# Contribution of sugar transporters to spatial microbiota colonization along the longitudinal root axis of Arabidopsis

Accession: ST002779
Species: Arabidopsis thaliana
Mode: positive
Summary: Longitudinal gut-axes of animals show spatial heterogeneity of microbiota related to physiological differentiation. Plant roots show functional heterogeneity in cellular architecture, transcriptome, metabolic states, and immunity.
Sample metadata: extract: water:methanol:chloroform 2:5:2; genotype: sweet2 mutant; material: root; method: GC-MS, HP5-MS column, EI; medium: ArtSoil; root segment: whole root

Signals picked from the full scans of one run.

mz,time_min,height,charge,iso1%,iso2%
278.1,14.61,5.6e3,-,-,-
279.1,14.61,2.8e3,-,-,-
277.1,14.61,1.6e4,-,-,-
364.2,14.61,1.2e4,-,-,-
403.2,14.64,9.7e3,1,42,26
430.2,14.64,9.4e3,-,-,-
503.3,14.64,1.0e4,1,42,27
303.1,14.68,4.6e3,-,-,-
435.2,14.68,9.0e3,1,35,24
271.1,14.68,4.2e3,-,-,-
347.1,14.68,2.8e3,-,-,-
231.1,14.68,1.6e4,-,-,-
203.1,14.68,1.4e4,-,-,-
305.1,14.68,1.4e4,-,-,-
345.1,14.68,7.2e3,1,34,-
317.1,14.68,7.2e3,-,-,-
169.0,14.68,6.9e3,-,-,-
361.1,14.68,6.6e3,1,35,24
393.2,14.68,5.0e3,1,38,24
265.1,14.68,4.1e3,1,27,28
379.1,14.69,2.6e3,1,36,-
295.1,14.70,1.9e4,1,25,13
170.0,14.75,7.7e3,-,-,-
433.2,14.75,6.1e3,-,-,-
80.0,14.75,3.2e3,-,-,-
81.0,14.75,2.5e3,-,-,-
142.0,14.75,2.3e4,-,-,-
115.0,14.75,1.8e4,-,-,-
270.1,14.75,1.6e4,-,-,-
265.1,14.75,1.6e4,1,29,19
331.2,14.75,1.5e4,-,-,-
260.1,14.75,1.3e4,-,-,-
88.0,14.75,1.0e4,-,-,-
144.0,14.75,9.6e3,-,-,-
209.1,14.75,9.6e3,-,-,-
99.0,14.75,8.5e3,-,-,-
151.0,14.75,8.0e3,-,-,-
126.0,14.75,7.9e3,-,-,-
359.2,14.75,6.8e3,-,-,-
432.2,14.75,6.1e3,-,-,-
